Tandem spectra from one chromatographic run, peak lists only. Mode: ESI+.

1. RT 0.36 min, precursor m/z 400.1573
strong (>30%): 132.077
medium (5-30%): 90.055 137.046

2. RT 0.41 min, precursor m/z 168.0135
strong (>30%): 130.982 144.998
medium (5-30%): 80.945 84.960 105.963 112.971 116.966 126.987 149.940
weak (<5%): 90.903 98.956 131.930 142.982 149.953 150.055 153.998 168.013

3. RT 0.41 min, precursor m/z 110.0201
strong (>30%): 87.004
medium (5-30%): 77.999 82.065 96.009
weak (<5%): 55.029 65.039 67.054 68.058 72.937 90.948 92.049 94.012

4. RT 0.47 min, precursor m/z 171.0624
strong (>30%): 90.903 131.930 149.940
medium (5-30%): 55.935 105.935 108.914 116.966 128.951
weak (<5%): 67.054 72.937 80.945 86.096 88.968 90.948 95.086 109.101 113.964 122.019 123.945 130.982 131.974 132.003 144.997 146.961 149.961 150.014 154.981

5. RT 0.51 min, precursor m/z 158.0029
strong (>30%): 78.997 97.008 106.992 111.968 125.003
medium (5-30%): 54.947 70.942 88.952 102.091 129.978
weak (<5%): 57.070 60.987 69.070 70.065 84.960 88.076 95.086 112.076 112.112 113.964 139.924 139.963 139.982 158.003

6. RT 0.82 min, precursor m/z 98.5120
strong (>30%): 77.999 87.004
medium (5-30%): 72.937 90.948 96.009
weak (<5%): 55.935 56.965 71.049

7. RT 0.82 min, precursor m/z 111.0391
strong (>30%): 88.004 97.010
medium (5-30%): 78.999
weak (<5%): 55.018 55.055 56.965 69.070 83.049 83.060 87.004 98.961

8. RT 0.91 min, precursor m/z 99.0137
strong (>30%): 77.999 87.004
medium (5-30%): 71.049 72.937 88.004 90.948
weak (<5%): 55.935 56.965 57.935 78.999 81.070 96.009 97.010

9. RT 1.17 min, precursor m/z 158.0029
strong (>30%): 78.997 97.008 106.992 111.968 125.003
medium (5-30%): 54.947 70.942 88.952 129.979 139.963
weak (<5%): 60.987 63.002 72.957 80.945 95.086 102.092 116.947 116.967 128.971 139.982

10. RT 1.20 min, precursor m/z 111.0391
strong (>30%): 88.004 97.010
medium (5-30%): 55.055 78.999 87.004
weak (<5%): 55.018 56.965 69.070 83.049 83.060 93.070 94.029 98.961

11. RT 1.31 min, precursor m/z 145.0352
strong (>30%): 62.929 103.956 121.966
medium (5-30%): 122.019
weak (<5%): 71.049 131.962

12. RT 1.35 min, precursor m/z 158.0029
strong (>30%): 78.997 97.008 106.992 111.968 125.003
medium (5-30%): 54.947 70.942 88.952 129.979 139.963
weak (<5%): 60.987 80.945 95.086 102.091 116.948 116.967 128.971 130.008 139.982 158.003

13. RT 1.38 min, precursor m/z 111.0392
strong (>30%): 88.004
medium (5-30%): 55.055 78.999 87.004 97.010
weak (<5%): 55.018 56.965 69.070 77.999 83.049 83.060 93.070

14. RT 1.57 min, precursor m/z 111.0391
strong (>30%): 88.004
medium (5-30%): 78.999 97.010
weak (<5%): 55.055 56.965 83.049 83.060 87.004 93.070

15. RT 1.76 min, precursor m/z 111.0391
strong (>30%): 88.004
medium (5-30%): 78.999 87.004 97.010
weak (<5%): 55.055 69.070 83.049 83.060 93.070 94.029 98.962

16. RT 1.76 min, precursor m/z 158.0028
strong (>30%): 78.997 97.008 106.992 111.968 125.003
medium (5-30%): 54.947 70.942 88.952 129.979 139.963
weak (<5%): 60.987 80.945 95.086 102.091 116.947 116.967 128.971 130.008 139.982

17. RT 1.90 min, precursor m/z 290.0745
strong (>30%): 267.059
medium (5-30%): 84.960 121.912 125.997 139.923 150.993 151.123 163.018 166.970 174.900 192.912 222.001 230.889 248.902 265.044 277.056 290.075
weak (<5%): 56.965 62.929 70.065 70.960 71.060 80.018 103.873 107.987 210.920 220.905 266.873

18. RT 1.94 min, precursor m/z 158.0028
strong (>30%): 78.997 97.008 106.992 111.968 125.003
medium (5-30%): 54.947 70.942 88.952 129.979
weak (<5%): 60.987 80.945 95.086 102.091 116.967 128.971 130.008 139.963 139.982 158.003

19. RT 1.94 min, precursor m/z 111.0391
strong (>30%): 88.004
medium (5-30%): 78.999 97.010
weak (<5%): 55.055 56.965 69.070 83.049 83.060 87.004 93.070 98.961

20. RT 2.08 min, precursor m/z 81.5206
strong (>30%): 56.965 79.054
medium (5-30%): 53.039
weak (<5%): 55.054

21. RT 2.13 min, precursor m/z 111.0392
strong (>30%): 88.004 97.010
medium (5-30%): 78.999 87.004
weak (<5%): 55.055 77.999 98.961

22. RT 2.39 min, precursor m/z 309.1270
strong (>30%): 128.053 174.058 309.129
medium (5-30%): 59.061 91.054 100.039 136.076 153.041 263.121
weak (<5%): 54.034 55.055 58.995 67.054 70.065 74.006 76.021 79.054 81.070 86.006 87.026 93.070 95.073 102.037 104.053 110.035 113.029 146.063 154.025 164.053 177.102 253.057

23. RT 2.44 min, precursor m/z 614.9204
strong (>30%): 177.012 203.027 223.946 480.954 526.942
medium (5-30%): 229.043 235.000 241.957 246.962 255.918 281.934 290.934 302.953 304.950 308.945 322.906 350.938 395.956 441.943 453.944 512.944
weak (<5%): 70.065 84.081 88.914 164.017 176.016 178.032 189.024 205.935 237.907 269.934 278.934 292.949 316.950 333.939 499.934

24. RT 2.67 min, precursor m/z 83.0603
strong (>30%): 55.055 83.060

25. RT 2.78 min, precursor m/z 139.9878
strong (>30%): 57.935 116.972
medium (5-30%): 74.096 98.961 139.988
weak (<5%): 94.065 111.968 126.967

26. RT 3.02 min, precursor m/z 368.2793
strong (>30%): 100.112 154.123 308.258 368.282
medium (5-30%): 55.055 56.050 60.045 67.054 69.070 71.086 79.054 81.070 83.086 91.054 93.070 95.086 97.101 105.070 107.086 109.101 119.086 121.101 125.096 133.102 142.123 186.149 196.133 228.159 259.206 276.232 277.216 291.232 294.241 309.244 336.253 350.270

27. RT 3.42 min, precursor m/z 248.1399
strong (>30%): 124.087 125.091
medium (5-30%): 225.043
weak (<5%): 54.958 57.070 60.915 67.054 79.054 81.070 83.060 93.070 94.073 95.086 122.104 132.097 136.120 149.090

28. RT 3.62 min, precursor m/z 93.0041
strong (>30%): 66.034
medium (5-30%): 53.039 78.898 91.054

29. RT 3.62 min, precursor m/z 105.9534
strong (>30%): 64.927
medium (5-30%): 60.045 88.050
weak (<5%): 64.984 96.942

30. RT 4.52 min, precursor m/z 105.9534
strong (>30%): 64.927

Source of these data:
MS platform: Q Exactive
Preparation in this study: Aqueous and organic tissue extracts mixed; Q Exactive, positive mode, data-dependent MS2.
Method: Q Exactive, positive mode, ddMS2
Run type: pooled QC
Study: Mice GIMap Oesophagus Positive
Repository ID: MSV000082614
